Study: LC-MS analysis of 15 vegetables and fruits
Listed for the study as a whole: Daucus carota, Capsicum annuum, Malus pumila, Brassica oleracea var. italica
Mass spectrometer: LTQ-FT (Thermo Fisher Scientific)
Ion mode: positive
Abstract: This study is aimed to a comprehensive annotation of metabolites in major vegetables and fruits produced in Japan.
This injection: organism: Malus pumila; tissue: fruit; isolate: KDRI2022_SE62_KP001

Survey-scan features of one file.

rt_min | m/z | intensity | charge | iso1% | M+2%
102.11 | 394.353 | 3.4e4 | - | - | -
102.11 | 845.076 | 3.1e4 | - | - | -
102.11 | 1288.187 | 3.1e4 | - | - | -
102.11 | 391.284 | 2.7e4 | - | - | -
102.14 | 377.326 | 3.3e4 | - | - | -
102.21 | 410.237 | 2.4e4 | - | - | -
102.35 | 998.290 | 2.8e4 | - | - | -
102.35 | 485.276 | 1.6e4 | - | - | -
102.40 | 1000.290 | 2.8e4 | - | - | -
102.40 | 466.264 | 2.7e4 | - | - | -
102.45 | 650.629 | 2.5e4 | - | - | -
102.50 | 426.235 | 2.3e4 | - | - | -
102.62 | 470.263 | 2.3e4 | - | - | -
102.62 | 414.236 | 1.8e4 | - | - | -
102.69 | 590.387 | 2.5e4 | - | - | -
102.69 | 329.289 | 1.4e4 | - | - | -
102.75 | 749.412 | 3.1e4 | - | - | -
102.95 | 528.300 | 2.2e4 | - | - | -
102.99 | 657.556 | 3.0e4 | - | - | -
103.07 | 611.605 | 2.6e4 | - | - | -
103.12 | 664.462 | 3.3e4 | - | - | -
103.15 | 540.445 | 2.9e4 | - | - | -
103.19 | 484.401 | 3.3e4 | - | - | -
103.19 | 646.587 | 2.8e4 | - | - | -
103.27 | 428.334 | 2.4e4 | - | - | -
103.31 | 596.577 | 1.6e4 | - | - | -
103.44 | 698.610 | 2.4e4 | - | - | -
103.48 | 940.879 | 3.2e4 | - | - | -
103.48 | 510.289 | 2.5e4 | - | - | -
103.48 | 494.293 | 2.2e4 | - | - | -
103.61 | 558.308 | 1.7e4 | - | - | -
103.67 | 484.277 | 1.9e4 | - | - | -
103.67 | 537.530 | 1.7e4 | - | - | -
103.71 | 310.310 | 3.4e4 | - | - | -
103.75 | 847.063 | 3.1e4 | - | - | -
103.79 | 507.295 | 2.5e4 | - | - | -
103.83 | 670.596 | 2.7e4 | - | - | -
103.87 | 953.874 | 3.5e4 | - | - | -
103.91 | 581.332 | 2.3e4 | - | - | -
103.95 | 846.070 | 3.1e4 | - | - | -
103.95 | 540.315 | 2.5e4 | - | - | -
103.98 | 425.307 | 3.5e4 | - | - | -
104.08 | 524.310 | 2.7e4 | - | - | -
104.16 | 751.772 | 2.8e4 | - | - | -
104.16 | 466.410 | 2.3e4 | - | - | -
104.19 | 480.287 | 2.8e4 | - | - | -
104.19 | 454.267 | 2.3e4 | - | - | -
104.23 | 562.952 | 3.3e4 | - | - | -
104.23 | 450.267 | 2.9e4 | - | - | -
104.23 | 526.317 | 2.6e4 | - | - | -
104.26 | 496.289 | 2.3e4 | - | - | -
104.31 | 524.301 | 3.3e4 | - | - | -
104.31 | 494.294 | 2.5e4 | - | - | -
104.37 | 482.296 | 3.2e4 | - | - | -
104.37 | 556.330 | 2.6e4 | - | - | -
104.37 | 422.385 | 2.0e4 | - | - | -
104.37 | 448.292 | 1.8e4 | - | - | -
104.44 | 630.382 | 2.2e4 | - | - | -
104.44 | 568.333 | 1.7e4 | - | - | -
104.49 | 424.255 | 2.8e4 | - | - | -
104.49 | 436.256 | 2.3e4 | - | - | -
104.55 | 582.352 | 3.5e4 | - | - | -
104.55 | 600.375 | 2.8e4 | - | - | -
104.55 | 452.288 | 2.6e4 | - | - | -
104.55 | 522.315 | 2.6e4 | - | - | -
104.55 | 408.258 | 2.2e4 | - | - | -
104.69 | 468.283 | 3.5e4 | - | - | -
104.69 | 751.774 | 3.4e4 | - | - | -
104.69 | 524.310 | 2.9e4 | - | - | -
104.69 | 498.290 | 2.9e4 | - | - | -
104.75 | 522.323 | 2.9e4 | - | - | -
104.82 | 464.288 | 3.0e4 | - | - | -
104.82 | 450.275 | 2.5e4 | - | - | -
104.82 | 594.352 | 2.4e4 | - | - | -
104.82 | 408.263 | 2.0e4 | - | - | -
104.82 | 422.239 | 1.8e4 | - | - | -
104.87 | 721.511 | 3.4e4 | - | - | -
104.87 | 412.254 | 3.4e4 | - | - | -
104.87 | 406.245 | 2.8e4 | - | - | -
104.93 | 839.155 | 3.2e4 | - | - | -
105.00 | 847.068 | 3.5e4 | - | - | -
105.26 | 748.642 | 1.3e4 | - | - | -
105.26 | 253.085 | 1.3e4 | - | - | -
105.26 | 324.206 | 1.2e4 | - | - | -
105.26 | 239.081 | 9.4e3 | - | - | -
105.26 | 839.172 | 6.5e3 | - | - | -
105.32 | 938.864 | 4.6e3 | - | - | -
105.40 | 643.586 | 5.2e3 | - | - | -
105.44 | 324.013 | 4.2e3 | - | - | -
105.44 | 194.940 | 3.4e3 | - | - | -
105.52 | 1124.122 | 3.3e3 | - | - | -
105.52 | 281.051 | 2.9e3 | - | - | -
105.70 | 299.061 | 3.6e3 | - | - | -
105.70 | 208.883 | 1.3e3 | - | - | -
105.88 | 843.098 | 4.2e3 | - | - | -
106.12 | 612.648 | 2.8e3 | - | - | -
106.15 | 751.781 | 1.0e3 | - | - | -
106.54 | 750.208 | 2.4e3 | - | - | -
106.77 | 560.323 | 8.3e2 | - | - | -
